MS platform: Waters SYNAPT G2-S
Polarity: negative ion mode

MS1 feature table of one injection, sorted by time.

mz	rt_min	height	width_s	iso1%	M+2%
451.195	6.81	1.8e3	20	-	-
495.260	6.81	1.4e3	16	-	-
358.169	6.81	1.1e3	37	-	-
336.143	6.81	1.1e3	20	-	-
116.035	6.81	1.1e3	58	-	-
283.155	6.81	7.8e2	61	-	-
363.147	6.87	1.8e3	24	-	-
181.123	6.87	1.7e3	41	-	-
297.077	6.87	1.4e3	12	-	-
539.249	6.87	1.3e3	29	-	-
383.026	6.87	1.2e3	24	-	-
421.244	6.87	9.8e2	20	-	-
471.221	6.87	9.0e2	42	-	-
417.247	6.87	6.4e2	16	-	-
441.213	6.87	4.9e2	61	-	-
483.179	6.87	3.6e2	24	-	-
407.280	6.95	1.7e3	17	-	-
193.090	6.95	1.6e3	13	-	-
397.222	6.95	9.1e2	17	-	-
351.217	6.95	7.4e2	41	-	-
211.134	6.95	4.7e2	36	-	-
154.896	6.95	3.2e2	94	-	-
381.191	7.01	2.2e3	54	29	-
454.153	7.01	2.1e3	22	-	-
349.202	7.01	1.7e3	25	-	-
390.195	7.01	1.5e3	17	-	-
427.233	7.01	1.2e3	34	-	-
377.161	7.01	1.2e3	17	-	-
145.931	7.01	6.1e2	66	-	-
241.145	7.01	5.8e2	61	-	-
313.062	7.01	5.4e2	24	-	-
306.132	7.09	2.1e3	13	-	-
481.173	7.09	2.1e3	13	-	-
309.134	7.09	2.1e3	20	-	-
275.096	7.09	1.3e3	24	-	-
325.165	7.09	1.2e3	49	-	-
499.176	7.09	1.1e3	57	-	-
343.050	7.09	1.1e3	22	-	-
130.966	7.09	9.7e2	89	-	-
353.123	7.09	9.4e2	29	-	-
